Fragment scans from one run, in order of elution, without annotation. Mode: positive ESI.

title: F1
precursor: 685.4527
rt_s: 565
mz_array: [80.9483, 157.0851, 446.7133, 605.6448, 641.1935]
intensity_array: [83, 53, 52, 50, 100]

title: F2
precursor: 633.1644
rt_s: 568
mz_array: [90.9810, 184.8910, 223.0612, 267.0013, 357.0737, 416.7121]
intensity_array: [60, 100, 57, 47, 57, 52]

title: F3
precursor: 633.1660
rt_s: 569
mz_array: [223.0630, 225.0621, 242.8490, 271.1159, 294.9869, 299.0731, 302.0593, 355.0710, 356.0752, 372.0978, 431.0853, 446.7130]
intensity_array: [59, 93, 47, 46, 41, 41, 45, 100, 37, 45, 37, 50]

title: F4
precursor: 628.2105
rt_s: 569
mz_array: [138.9085, 167.0563, 181.0847, 184.8863, 223.0623, 224.0672, 225.0446, 226.9514, 237.1140, 266.9935, 281.0550, 284.8274, 285.0081, 286.0133, 297.0850, 299.0639, 301.0543, 341.0190, 355.0706, 356.0702, 357.0706, 359.0281, 360.0266, 371.1012, 372.0974, 373.0871, 430.0913, 625.0305]
intensity_array: [6, 8, 7, 6, 38, 8, 10, 6, 9, 7, 15, 7, 18, 6, 9, 31, 7, 11, 100, 28, 16, 17, 8, 13, 7, 6, 6, 19]

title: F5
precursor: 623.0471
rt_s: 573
mz_array: [125.9922, 331.9571, 393.9701, 413.9796, 415.9748, 455.9874, 475.9904, 477.9892, 540.0066, 541.0093, 558.0186]
intensity_array: [5, 5, 18, 7, 14, 16, 16, 38, 100, 11, 28]

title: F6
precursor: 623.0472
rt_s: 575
mz_array: [331.9569, 351.9586, 393.9700, 413.9756, 415.9717, 455.9879, 457.9866, 475.9912, 477.9913, 540.0060, 541.0099, 558.0157, 559.0183]
intensity_array: [9, 7, 15, 9, 13, 14, 5, 19, 39, 100, 9, 35, 7]

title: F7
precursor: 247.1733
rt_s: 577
mz_array: [66.0357, 83.0635, 107.0607, 124.0870, 125.0918, 135.9718, 148.0877, 149.0919]
intensity_array: [5, 7, 12, 100, 9, 5, 19, 7]

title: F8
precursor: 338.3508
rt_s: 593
mz_array: [67.0549, 69.0706, 71.0862, 79.0551, 81.0701, 83.0863, 86.0607, 93.0703, 95.0862, 97.0652, 97.1017, 100.0761, 107.0859, 109.1021, 111.0810, 111.1173, 114.0916, 121.1013, 123.1182, 125.0957, 128.1081, 135.1161, 139.1130, 142.1226, 149.1331, 163.1486, 177.1640, 296.3314]
intensity_array: [17, 82, 26, 29, 44, 100, 28, 65, 62, 39, 81, 47, 43, 30, 41, 15, 33, 45, 22, 23, 22, 51, 14, 12, 37, 18, 11, 15]

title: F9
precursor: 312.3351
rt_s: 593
mz_array: [69.0705, 74.9342, 83.0893, 88.0767, 89.0796, 95.0872, 102.0903, 107.0861, 109.1046, 111.1165, 114.0914, 116.1054, 144.1378, 158.1512, 214.2279, 218.8557, 228.2332, 310.3106]
intensity_array: [40, 18, 22, 92, 27, 23, 100, 43, 24, 26, 21, 64, 49, 22, 19, 26, 29, 24]

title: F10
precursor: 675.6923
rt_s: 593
mz_array: [97.1033, 128.1070, 198.1842, 303.3042, 321.3165, 322.3178, 338.3427, 339.3455]
intensity_array: [4, 4, 5, 13, 21, 9, 100, 24]

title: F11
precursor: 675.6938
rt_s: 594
mz_array: [97.1017, 111.1172, 114.0927, 303.3059, 321.3162, 322.3187, 338.3423, 339.3464]
intensity_array: [7, 5, 5, 15, 22, 6, 100, 26]

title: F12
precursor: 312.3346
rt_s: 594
mz_array: [83.0857, 88.0785, 95.0887, 97.1005, 100.0779, 102.0915, 116.1056, 123.0399, 123.0831, 126.0479, 214.2174]
intensity_array: [41, 93, 31, 22, 27, 100, 23, 28, 23, 20, 23]

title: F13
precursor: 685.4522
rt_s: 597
mz_array: [211.0954]
intensity_array: [100]

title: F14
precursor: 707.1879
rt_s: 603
mz_array: [223.0621, 224.0606, 299.0636, 355.0739, 356.0823, 357.0678, 359.0273, 360.3309, 373.0985, 425.2193, 495.2615, 663.4442, 705.5516]
intensity_array: [56, 53, 38, 50, 51, 100, 58, 39, 39, 44, 60, 57, 46]

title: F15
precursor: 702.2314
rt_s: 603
mz_array: [73.0497, 96.0622, 149.0461, 206.8936, 209.0833, 223.0644, 225.0467, 266.9979, 281.0526, 285.0079, 297.0875, 299.0635, 301.0553, 341.0158, 355.0709, 356.0736, 357.0655, 359.0268, 360.0291, 361.3327, 371.1022, 372.1045, 373.0974, 429.0862, 430.0899, 431.0846, 445.1180, 446.1232]
intensity_array: [10, 9, 15, 8, 11, 55, 19, 12, 13, 22, 20, 56, 16, 16, 100, 42, 39, 26, 8, 8, 42, 13, 16, 42, 22, 11, 23, 10]

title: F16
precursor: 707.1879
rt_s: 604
mz_array: [73.0477, 149.0438, 223.0669, 226.9498, 267.0972, 268.9951, 283.1233, 285.0084, 286.0051, 287.0039, 297.0870, 299.0631, 300.0705, 355.0765, 356.0713, 357.0658, 359.0725, 360.0404, 361.0262, 372.1028, 373.1013, 431.0985, 446.7105, 447.1147, 449.1254, 551.3134]
intensity_array: [29, 43, 36, 22, 20, 19, 20, 46, 22, 32, 28, 51, 22, 42, 48, 100, 24, 29, 27, 21, 47, 34, 20, 30, 21, 21]

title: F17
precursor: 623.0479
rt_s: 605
mz_array: [269.9358, 289.9415, 291.9396, 331.9564, 333.9467, 351.9619, 353.9562, 373.9618, 393.9720, 413.9784, 415.9717, 455.9886, 457.9817, 475.9933, 477.9894, 478.9906, 540.0062, 541.0082, 558.0173, 559.0203]
intensity_array: [5, 6, 6, 9, 5, 8, 5, 4, 21, 10, 16, 23, 6, 17, 44, 7, 100, 15, 34, 5]

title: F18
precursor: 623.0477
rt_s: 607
mz_array: [289.9466, 331.9556, 351.9622, 353.9572, 393.9704, 413.9767, 415.9705, 455.9876, 475.9916, 477.9907, 540.0060, 541.0098, 558.0168]
intensity_array: [6, 7, 6, 4, 15, 10, 10, 14, 16, 31, 100, 11, 25]

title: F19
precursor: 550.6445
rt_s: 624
mz_array: [123.0433, 184.8858, 265.1053, 267.1057, 271.1251, 279.0671, 282.2786, 285.0067, 316.7990, 379.1803, 547.3845]
intensity_array: [89, 70, 71, 65, 70, 61, 84, 69, 98, 73, 100]

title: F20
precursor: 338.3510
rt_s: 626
mz_array: [67.0556, 69.0710, 71.0864, 79.0539, 81.0701, 83.0496, 83.0862, 85.0670, 85.1017, 86.0607, 93.0700, 95.0855, 97.0654, 97.1021, 100.0769, 107.0865, 109.1040, 111.0808, 111.1165, 114.0919, 121.1016, 125.0963, 128.1084, 135.1181, 139.1144, 149.1350, 153.1274, 296.3337]
intensity_array: [16, 100, 18, 25, 64, 25, 68, 13, 15, 19, 57, 49, 46, 63, 39, 42, 13, 36, 17, 26, 30, 21, 13, 41, 10, 29, 15, 20]

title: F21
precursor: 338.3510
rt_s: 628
mz_array: [67.0550, 69.0708, 71.0865, 79.0557, 81.0704, 83.0859, 84.0925, 86.0603, 86.0972, 93.0711, 95.0862, 97.0656, 97.1015, 100.0763, 107.0872, 109.1010, 111.0828, 111.1182, 114.0927, 121.1010, 123.1175, 125.0966, 128.1074, 135.1166, 142.1256, 149.1313, 163.1479, 296.3330]
intensity_array: [31, 100, 18, 38, 36, 81, 13, 16, 19, 43, 66, 53, 85, 37, 65, 37, 26, 33, 28, 47, 24, 42, 14, 61, 16, 16, 20, 23]

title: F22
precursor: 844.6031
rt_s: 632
mz_array: [107.9714, 175.1329, 295.1114, 369.7906, 398.8322, 474.4520, 505.3429]
intensity_array: [54, 60, 57, 57, 54, 64, 100]

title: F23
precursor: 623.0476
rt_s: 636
mz_array: [269.9379, 287.9508, 331.9519, 333.9482, 351.9631, 353.9562, 373.9632, 393.9723, 413.9767, 415.9722, 416.9712, 455.9889, 457.9903, 475.9962, 477.9903, 540.0071, 541.0081, 558.0187]
intensity_array: [6, 5, 7, 5, 8, 4, 6, 17, 10, 12, 5, 23, 6, 14, 33, 100, 14, 31]

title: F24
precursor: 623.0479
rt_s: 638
mz_array: [289.9435, 331.9524, 333.9506, 351.9606, 353.9565, 393.9724, 413.9758, 415.9747, 455.9874, 457.9937, 475.9953, 477.9920, 540.0054, 541.0115, 558.0136, 602.0277]
intensity_array: [6, 8, 7, 7, 5, 23, 15, 14, 15, 6, 21, 34, 100, 15, 32, 6]

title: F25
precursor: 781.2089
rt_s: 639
mz_array: [209.0820, 216.9220, 223.0636, 224.0697, 242.8431, 300.0612, 355.0713, 356.0754, 374.1028, 549.7557, 779.4575]
intensity_array: [25, 27, 28, 30, 25, 29, 100, 55, 31, 31, 33]

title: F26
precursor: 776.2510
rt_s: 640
mz_array: [73.0471, 90.9771, 205.0506, 223.0669, 239.1020, 281.0529, 281.1352, 285.0077, 297.0840, 298.0857, 299.0614, 355.0740, 356.0738, 357.0682, 359.0247, 360.0310, 371.1012, 373.0956, 415.0424, 429.0869, 430.0973, 439.2326, 445.1180, 446.1235, 447.1162, 772.6678]
intensity_array: [32, 14, 12, 27, 12, 26, 13, 13, 20, 13, 46, 100, 56, 21, 30, 25, 67, 20, 15, 50, 14, 11, 12, 15, 13, 12]

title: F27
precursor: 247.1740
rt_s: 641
mz_array: [66.0344, 80.9509, 83.0601, 107.0607, 124.0880, 125.0910, 148.0872, 212.8782]
intensity_array: [6, 4, 5, 12, 100, 6, 24, 4]

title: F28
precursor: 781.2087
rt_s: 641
mz_array: [161.0192, 223.0617, 225.0547, 266.9948, 285.0089, 298.0858, 299.0730, 300.0668, 355.0705, 356.0674, 357.0685, 358.0646, 359.0260, 360.0297, 361.0293, 371.1097, 372.1065, 373.0949, 429.0845, 430.0904, 431.0850, 432.0879, 445.1908, 446.1209, 447.1219, 470.3204, 504.1095, 739.0182]
intensity_array: [16, 51, 14, 14, 18, 23, 41, 29, 100, 42, 42, 48, 27, 14, 14, 28, 35, 17, 18, 44, 19, 35, 15, 30, 25, 15, 16, 18]

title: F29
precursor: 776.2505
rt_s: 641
mz_array: [80.9525, 223.0646, 224.0654, 225.0636, 226.9541, 281.0520, 285.0096, 285.1342, 297.0799, 299.0593, 301.0591, 341.0202, 342.0267, 355.0707, 356.0718, 357.0639, 359.0299, 360.0312, 371.1013, 372.1004, 373.0984, 415.0373, 429.0902, 430.0913, 431.0912, 445.1190, 446.1155, 503.1102]
intensity_array: [8, 21, 8, 8, 7, 12, 8, 8, 15, 34, 8, 8, 9, 100, 33, 23, 33, 15, 50, 33, 21, 12, 36, 9, 15, 9, 8, 10]

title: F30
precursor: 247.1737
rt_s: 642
mz_array: [66.0333, 83.0613, 107.0609, 124.0885, 148.0873, 165.1158]
intensity_array: [5, 11, 11, 100, 26, 4]

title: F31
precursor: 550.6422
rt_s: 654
mz_array: [80.9478, 90.9749, 132.9878, 140.0729, 223.0942, 293.1395]
intensity_array: [100, 50, 55, 73, 48, 59]

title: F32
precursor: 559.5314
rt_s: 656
mz_array: [90.9773, 156.9876, 158.9657, 343.1341, 557.3040, 557.4470]
intensity_array: [100, 41, 54, 39, 38, 44]

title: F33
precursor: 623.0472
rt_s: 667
mz_array: [80.9484, 125.9918, 216.9248, 291.9438, 331.9562, 333.9516, 351.9598, 373.9663, 393.9717, 395.9638, 413.9778, 415.9727, 455.9879, 457.9784, 475.9930, 477.0083, 477.9900, 478.9908, 540.0080, 541.0146, 558.0154]
intensity_array: [8, 6, 5, 6, 8, 5, 9, 7, 13, 6, 12, 18, 20, 6, 23, 4, 44, 9, 100, 16, 38]

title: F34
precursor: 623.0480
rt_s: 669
mz_array: [90.9786, 158.9670, 216.9239, 269.9363, 289.9420, 292.9268, 311.9471, 331.9521, 353.9507, 393.9727, 395.9676, 413.9790, 415.9743, 455.9872, 457.9841, 475.9921, 477.9900, 478.9885, 540.0063, 541.0082, 558.0173, 559.0287]
intensity_array: [7, 6, 6, 6, 9, 6, 5, 10, 7, 24, 7, 13, 11, 21, 7, 18, 50, 5, 100, 22, 40, 6]

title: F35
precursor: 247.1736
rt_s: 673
mz_array: [83.0612, 107.0601, 124.0881, 125.0885, 148.0884]
intensity_array: [8, 11, 100, 7, 25]

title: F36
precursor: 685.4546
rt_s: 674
mz_array: [90.9764, 181.0866, 216.9294, 218.9245, 226.9544, 311.1443]
intensity_array: [58, 64, 96, 100, 89, 57]

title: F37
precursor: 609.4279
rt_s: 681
mz_array: [123.0419, 135.0026, 200.9501, 208.8957, 226.9516, 242.8523, 247.1628, 282.8947, 334.8223, 345.0513, 348.9786, 381.2107, 493.2443, 606.3796, 607.4865]
intensity_array: [46, 46, 100, 40, 63, 40, 58, 65, 36, 34, 33, 47, 33, 51, 39]

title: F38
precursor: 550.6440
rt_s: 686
mz_array: [80.9484, 82.9478, 128.9563, 132.9855, 175.0330, 209.0801, 216.9229, 285.8095, 367.1661, 463.2275, 548.3229]
intensity_array: [100, 40, 38, 48, 44, 45, 48, 39, 33, 33, 34]

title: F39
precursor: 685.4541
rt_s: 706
mz_array: [64.9788, 80.9461, 90.9777, 158.9649, 206.8911, 216.9235, 218.9180, 226.9546, 280.8969, 309.1830, 352.9014, 354.9069, 382.7148, 429.0991, 683.6339]
intensity_array: [26, 38, 47, 82, 27, 69, 33, 100, 50, 30, 35, 30, 32, 27, 36]

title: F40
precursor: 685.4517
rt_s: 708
mz_array: [62.9546, 90.9777, 123.0450, 132.9863, 133.9743, 158.9661, 208.8922, 216.9249, 218.9206, 226.9512, 311.0864, 484.2106, 489.0330, 519.2681, 683.6254]
intensity_array: [23, 41, 31, 32, 31, 26, 26, 82, 37, 100, 26, 27, 25, 30, 31]

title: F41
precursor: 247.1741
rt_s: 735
mz_array: [66.0349, 83.0609, 107.0631, 124.0879, 125.0902, 148.0883]
intensity_array: [5, 5, 13, 100, 9, 16]

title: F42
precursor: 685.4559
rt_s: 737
mz_array: [80.9492, 90.9761, 94.9555, 158.9647, 200.9541, 216.9242, 218.9201, 226.9521, 237.1068, 243.9465, 264.1289, 273.1080, 304.9529, 342.8693, 353.8361, 381.1468, 381.2234, 599.5449, 627.3263, 683.5850, 683.6475]
intensity_array: [36, 32, 16, 42, 19, 100, 16, 49, 19, 32, 21, 17, 19, 16, 16, 16, 17, 21, 17, 19, 25]

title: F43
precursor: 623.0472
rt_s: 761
mz_array: [90.9790, 158.9652, 197.0838, 213.0215, 216.9243, 226.9522, 227.9919, 245.0800, 268.9919, 269.9375, 287.1469, 289.9471, 321.2411, 331.9578, 351.9525, 352.9488, 393.9756, 395.9771, 413.9794, 415.9846, 443.9315, 455.9896, 475.9966, 477.9894, 482.5163, 540.0067, 541.0135, 558.0142]
intensity_array: [10, 14, 5, 6, 22, 28, 5, 5, 6, 6, 5, 11, 5, 16, 6, 5, 17, 7, 13, 11, 5, 18, 22, 23, 5, 100, 9, 38]

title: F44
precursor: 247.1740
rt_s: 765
mz_array: [83.0615, 107.0610, 124.0877, 125.0912, 148.0865, 165.1135]
intensity_array: [4, 14, 100, 10, 16, 4]

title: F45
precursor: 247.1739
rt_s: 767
mz_array: [83.0597, 107.0609, 124.0876, 125.0896, 148.0871, 165.1141]
intensity_array: [8, 11, 100, 6, 20, 5]

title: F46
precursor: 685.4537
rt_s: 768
mz_array: [64.9794, 80.9479, 82.9461, 90.9781, 158.9662, 175.0366, 195.0979, 206.8969, 208.8931, 216.9227, 226.9523, 227.9596, 243.9446, 251.1239, 281.0060, 297.1351, 342.8764, 352.8981, 365.1942]
intensity_array: [20, 29, 25, 71, 64, 18, 24, 40, 23, 41, 100, 24, 30, 21, 18, 18, 21, 18, 25]

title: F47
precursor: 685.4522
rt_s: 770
mz_array: [80.9497, 90.9787, 91.0576, 115.9615, 135.0098, 158.9646, 203.0284, 216.9234, 218.1069, 218.9156, 221.1176, 226.9545, 285.0686, 309.1289, 352.8903, 643.3253, 682.4284, 683.5792]
intensity_array: [20, 16, 16, 18, 18, 100, 17, 93, 16, 30, 19, 89, 25, 20, 18, 17, 16, 19]

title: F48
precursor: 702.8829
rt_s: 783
mz_array: [158.9641, 200.9544, 202.9713, 216.9227, 218.9244, 226.9525, 243.9397, 282.9058, 362.9303, 409.0111, 430.9196, 615.2783]
intensity_array: [14, 10, 7, 10, 8, 100, 5, 5, 17, 5, 5, 6]

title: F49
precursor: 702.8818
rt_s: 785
mz_array: [90.9775, 107.9669, 158.9644, 200.9523, 216.9260, 226.9526, 306.9040, 362.9282, 430.9178, 498.8972]
intensity_array: [5, 6, 23, 6, 12, 100, 5, 14, 10, 4]

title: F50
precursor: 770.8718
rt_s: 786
mz_array: [90.9769, 158.9669, 200.9569, 216.9233, 226.9535, 294.9426, 362.9241, 430.9109, 468.8105, 498.9091, 510.9727]
intensity_array: [8, 6, 8, 8, 100, 4, 26, 15, 4, 7, 6]

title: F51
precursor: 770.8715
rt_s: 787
mz_array: [90.9783, 158.9634, 213.0107, 216.9237, 226.9520, 294.9279, 342.8719, 362.9254, 363.9334, 430.9123, 727.0303]
intensity_array: [10, 13, 4, 15, 100, 4, 5, 30, 10, 26, 4]

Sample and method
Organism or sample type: Homo sapiens
Instrument: maXis
Preparation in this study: Fecal extracts analysed by C18 reversed-phase UHPLC coupled to a high-resolution Q-Exactive mass spectrometer.
Material: feces
Clinical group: Crohn's disease
Study: IBD Severity Part 2 Human Samples
Keywords: Human, IBD, Fecal, Serum
MassIVE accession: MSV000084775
